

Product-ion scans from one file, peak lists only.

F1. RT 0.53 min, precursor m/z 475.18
big peaks (> 30 %) at m/z 85.01,177.54,221.07,242.01,335.09,422.16,475.17.
mid-size peaks (5–30 %) at m/z 163.15.

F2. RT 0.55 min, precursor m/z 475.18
big peaks (> 30 %) at m/z 56.39,59.76,62.81,74.27,77.89,81.89,82.75,104.92,120.15,160.34,163.85,221.08.

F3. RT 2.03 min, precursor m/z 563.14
big peaks (> 30 %) at m/z 214.89,221.04,365.08.
mid-size peaks (5–30 %) at m/z 62.99,64.46,90.61,136.45,220.03,232.76,277.26,304.27,525.03,563.14.

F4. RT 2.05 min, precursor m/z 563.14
big peaks (> 30 %) at m/z 51.94,58.05,61.02,87.76,90.34,221.07,370.27.

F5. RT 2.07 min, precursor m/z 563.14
big peaks (> 30 %) at m/z 55.62,58.88,63.03,69.83,70.96,154.25,155.49,496.57,561.38.

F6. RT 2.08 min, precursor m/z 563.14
big peaks (> 30 %) at m/z 53.57,90.75,96.32,216.50,390.17,502.73,508.63,525.56.

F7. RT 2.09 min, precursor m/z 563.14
big peaks (> 30 %) at m/z 53.98,54.53,55.58,69.94,165.83,171.52,221.08,298.96,546.42.

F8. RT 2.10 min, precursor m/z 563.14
big peaks (> 30 %) at m/z 102.67,103.70,214.88,246.00,257.91,272.94,310.70,325.58,472.42.

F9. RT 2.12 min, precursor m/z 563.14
big peaks (> 30 %) at m/z 60.83,70.09,78.90,109.75,120.72,125.65,136.16,195.72,203.07,221.08,265.34,313.89.

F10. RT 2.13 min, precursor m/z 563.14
big peaks (> 30 %) at m/z 214.88.
mid-size peaks (5–30 %) at m/z 71.50,88.57,101.45,104.07,310.23,332.11,546.03,558.96.

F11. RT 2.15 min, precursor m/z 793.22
big peaks (> 30 %) at m/z 331.10,338.04,477.16.
mid-size peaks (5–30 %) at m/z 62.34,81.02,81.36,154.06,276.26,281.23,304.26,315.36,666.21.

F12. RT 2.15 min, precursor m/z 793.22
big peaks (> 30 %) at m/z 63.99,67.34,77.21,88.54,89.83,90.30,112.33,114.07,158.19,189.73,294.01,338.04.

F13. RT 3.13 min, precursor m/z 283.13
big peaks (> 30 %) at m/z 53.35,57.08,65.38,66.57,120.46,155.35,221.07,283.06.

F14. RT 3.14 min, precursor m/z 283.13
big peaks (> 30 %) at m/z 55.49,66.55,67.49,83.07,98.33,128.17,157.49,159.11,220.97,221.06,253.36,258.37.

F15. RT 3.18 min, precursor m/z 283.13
big peaks (> 30 %) at m/z 89.88,262.54.

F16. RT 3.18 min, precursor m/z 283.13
big peaks (> 30 %) at m/z 51.91,92.98,184.42.

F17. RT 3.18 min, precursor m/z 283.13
big peaks (> 30 %) at m/z 217.45.
mid-size peaks (5–30 %) at m/z 51.36,56.28,58.58,70.83,77.33,93.14,168.31,283.13.

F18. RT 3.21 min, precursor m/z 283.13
big peaks (> 30 %) at m/z 217.45.
mid-size peaks (5–30 %) at m/z 61.23,61.71,62.94,67.39,100.36,126.70.

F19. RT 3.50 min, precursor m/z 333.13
big peaks (> 30 %) at m/z 61.46,70.69,88.77,124.43,220.24,221.07,293.54.

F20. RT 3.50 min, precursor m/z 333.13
big peaks (> 30 %) at m/z 333.13.
small peaks (≤ 5 %) at m/z 61.94,71.98,191.19,216.68,261.07,333.09,333.18.

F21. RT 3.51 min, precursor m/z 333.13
big peaks (> 30 %) at m/z 333.13.
mid-size peaks (5–30 %) at m/z 50.71,70.48,83.43,91.94,118.73,121.84,134.03,194.65,195.15,221.07,230.05,295.88.

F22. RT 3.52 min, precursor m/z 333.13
big peaks (> 30 %) at m/z 333.13.
small peaks (≤ 5 %) at m/z 60.93,62.98,113.06,174.17,205.08,216.69,217.91,241.92,261.07.

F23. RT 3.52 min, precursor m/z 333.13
big peaks (> 30 %) at m/z 62.61,78.79,133.11,219.26,230.05,287.45,287.49.

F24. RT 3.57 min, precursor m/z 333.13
big peaks (> 30 %) at m/z 333.13.
mid-size peaks (5–30 %) at m/z 54.90,88.46,169.67,172.66,216.68,216.70,261.07,311.70.

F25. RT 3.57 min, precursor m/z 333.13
big peaks (> 30 %) at m/z 65.67,69.03,75.97,91.68,92.03,97.63,107.28,230.05.

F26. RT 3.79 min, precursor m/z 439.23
big peaks (> 30 %) at m/z 439.23.
mid-size peaks (5–30 %) at m/z 395.24.
small peaks (≤ 5 %) at m/z 52.85,69.10,73.67,147.97,221.07,277.18.

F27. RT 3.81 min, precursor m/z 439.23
big peaks (> 30 %) at m/z 439.23.
mid-size peaks (5–30 %) at m/z 277.18,395.24.
small peaks (≤ 5 %) at m/z 170.84,203.05,304.24,304.27,308.79,319.19,439.16.

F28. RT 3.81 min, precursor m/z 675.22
big peaks (> 30 %) at m/z 57.03,58.20,111.31,122.64,168.19,221.06,405.84,529.16.

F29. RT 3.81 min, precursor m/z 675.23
big peaks (> 30 %) at m/z 529.17,675.23.
mid-size peaks (5–30 %) at m/z 58.58,71.03,110.79,183.83,304.27,452.38.

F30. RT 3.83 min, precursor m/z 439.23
big peaks (> 30 %) at m/z 439.23.
mid-size peaks (5–30 %) at m/z 277.18,395.24.
small peaks (≤ 5 %) at m/z 70.97,96.87,185.04,203.05,221.07,259.16,295.18,319.19,439.30.

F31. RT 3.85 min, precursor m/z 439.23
big peaks (> 30 %) at m/z 439.23.
mid-size peaks (5–30 %) at m/z 395.24.
small peaks (≤ 5 %) at m/z 277.18,319.19,439.09.

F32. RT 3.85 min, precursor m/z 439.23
big peaks (> 30 %) at m/z 58.01,62.63,65.87,77.01,120.31,166.86,168.83,208.65,221.07,221.09,243.16,243.67.

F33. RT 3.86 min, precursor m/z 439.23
big peaks (> 30 %) at m/z 439.23.
mid-size peaks (5–30 %) at m/z 395.24.
small peaks (≤ 5 %) at m/z 215.60,215.62,277.18,295.17.

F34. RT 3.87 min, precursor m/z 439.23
big peaks (> 30 %) at m/z 69.19,70.06,74.90,76.58,78.00,82.23,99.98,113.70,122.50,143.12,145.68,221.06,224.66,274.43,307.71,338.12.

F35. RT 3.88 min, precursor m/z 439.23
big peaks (> 30 %) at m/z 439.23.
mid-size peaks (5–30 %) at m/z 64.89,136.34,146.54,155.98,215.61,395.24.

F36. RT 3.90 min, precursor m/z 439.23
big peaks (> 30 %) at m/z 50.94,52.25,56.10,56.47,63.86,82.47,104.53,128.93,137.08.

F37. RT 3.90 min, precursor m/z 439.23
big peaks (> 30 %) at m/z 439.23.
mid-size peaks (5–30 %) at m/z 61.14,75.85,132.03,133.19,170.88,176.54,177.79.

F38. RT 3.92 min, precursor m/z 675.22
big peaks (> 30 %) at m/z 86.01,92.99,215.19,221.08,273.18,289.97,529.17,665.91.

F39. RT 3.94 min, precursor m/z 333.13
big peaks (> 30 %) at m/z 215.62,271.13,273.11,333.13.
mid-size peaks (5–30 %) at m/z 85.70,112.50,230.05,304.24,304.28.

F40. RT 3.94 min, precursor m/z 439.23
big peaks (> 30 %) at m/z 395.24,439.23.
mid-size peaks (5–30 %) at m/z 52.52,54.95,70.07,90.17,131.19,171.01,177.84,183.22,346.31,408.87,419.13.

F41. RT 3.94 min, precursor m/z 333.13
big peaks (> 30 %) at m/z 271.13,333.13.
mid-size peaks (5–30 %) at m/z 273.11.
small peaks (≤ 5 %) at m/z 287.13,315.12,333.04.

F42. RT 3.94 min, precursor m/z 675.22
big peaks (> 30 %) at m/z 529.17,675.22.
mid-size peaks (5–30 %) at m/z 323.06.
small peaks (≤ 5 %) at m/z 52.48,55.54,61.47,67.15,75.02,80.22,102.55,221.08,232.29,324.06,344.20,481.17,528.08,675.36.

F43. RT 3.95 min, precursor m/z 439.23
big peaks (> 30 %) at m/z 439.23.
mid-size peaks (5–30 %) at m/z 215.62,395.24.
small peaks (≤ 5 %) at m/z 56.12,135.50,156.94,308.40,401.43.

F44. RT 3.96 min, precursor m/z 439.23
big peaks (> 30 %) at m/z 200.51,439.23.
mid-size peaks (5–30 %) at m/z 55.46,58.46,74.50,77.56,124.27,303.86.

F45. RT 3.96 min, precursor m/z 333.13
big peaks (> 30 %) at m/z 230.05,304.25.
mid-size peaks (5–30 %) at m/z 55.87,56.59,59.86,66.70,89.36,106.17,118.53,119.14,146.26,195.00,197.33.

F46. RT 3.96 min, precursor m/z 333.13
big peaks (> 30 %) at m/z 271.13,333.13.
mid-size peaks (5–30 %) at m/z 273.11.
small peaks (≤ 5 %) at m/z 287.13,315.12,333.23.

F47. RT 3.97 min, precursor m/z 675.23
big peaks (> 30 %) at m/z 323.06,529.17,675.22.
mid-size peaks (5–30 %) at m/z 90.59,210.56,513.14,535.70.
small peaks (≤ 5 %) at m/z 168.76,200.14.

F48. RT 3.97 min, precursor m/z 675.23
big peaks (> 30 %) at m/z 221.07,323.06.
mid-size peaks (5–30 %) at m/z 56.99,80.38,156.52,160.97,529.17.

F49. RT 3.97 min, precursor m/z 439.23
big peaks (> 30 %) at m/z 51.49,62.87,96.31,110.65,146.72,155.21,221.09,370.43,428.46.

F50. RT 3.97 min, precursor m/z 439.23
big peaks (> 30 %) at m/z 439.23.
mid-size peaks (5–30 %) at m/z 215.61.
small peaks (≤ 5 %) at m/z 50.72,71.15,81.85,106.91,108.52,130.79,203.23,233.01,347.52,395.24.

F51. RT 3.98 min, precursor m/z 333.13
big peaks (> 30 %) at m/z 271.13,273.11,333.13.
mid-size peaks (5–30 %) at m/z 79.05,215.63,282.08,315.12.
small peaks (≤ 5 %) at m/z 61.64,82.52.

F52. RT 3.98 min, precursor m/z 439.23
big peaks (> 30 %) at m/z 50.43,51.99,53.57,64.49,70.07,71.39,73.06,83.97,86.12,100.29,103.51,110.43,118.22,189.44,230.55,285.37,439.23.

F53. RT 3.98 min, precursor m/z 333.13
big peaks (> 30 %) at m/z 271.13,333.13.
mid-size peaks (5–30 %) at m/z 273.11.
small peaks (≤ 5 %) at m/z 271.10,287.12,315.12.

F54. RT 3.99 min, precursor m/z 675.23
big peaks (> 30 %) at m/z 529.17,675.23.
mid-size peaks (5–30 %) at m/z 65.53,67.49,171.11,179.67,235.50,323.06,408.99.

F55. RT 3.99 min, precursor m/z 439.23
big peaks (> 30 %) at m/z 439.23.
mid-size peaks (5–30 %) at m/z 215.61,395.24.
small peaks (≤ 5 %) at m/z 56.60,58.01,58.23,68.17,70.07,111.34,117.14,174.40,399.63.

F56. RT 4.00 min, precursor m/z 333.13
big peaks (> 30 %) at m/z 271.13,333.13.
mid-size peaks (5–30 %) at m/z 273.11.
small peaks (≤ 5 %) at m/z 216.70,221.95,271.16,283.77,315.12.

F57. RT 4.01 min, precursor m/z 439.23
big peaks (> 30 %) at m/z 439.23.
mid-size peaks (5–30 %) at m/z 56.38,87.59,112.34,140.42,289.73,292.38,347.82,383.79.

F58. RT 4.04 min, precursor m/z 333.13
big peaks (> 30 %) at m/z 271.13,333.13.
mid-size peaks (5–30 %) at m/z 216.71,273.11.
small peaks (≤ 5 %) at m/z 60.71,61.63,104.47,108.38,203.44,216.68,232.01,304.28.

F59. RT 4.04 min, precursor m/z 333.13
big peaks (> 30 %) at m/z 54.48,77.71,80.10,87.65,108.31,164.88,260.65,271.13,333.10.

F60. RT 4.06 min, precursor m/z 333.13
big peaks (> 30 %) at m/z 221.08,230.05.
mid-size peaks (5–30 %) at m/z 61.85,62.73,122.19,215.57,216.22.

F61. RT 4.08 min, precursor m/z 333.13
big peaks (> 30 %) at m/z 230.05.
mid-size peaks (5–30 %) at m/z 59.19,63.51,99.95,122.76,172.58,184.04,221.07.

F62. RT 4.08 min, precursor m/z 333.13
big peaks (> 30 %) at m/z 216.70,271.13,333.14.
mid-size peaks (5–30 %) at m/z 58.63,58.99,187.40,189.84.

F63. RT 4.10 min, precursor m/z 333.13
big peaks (> 30 %) at m/z 62.23,95.67,98.08,113.20,221.08,230.05,286.35.
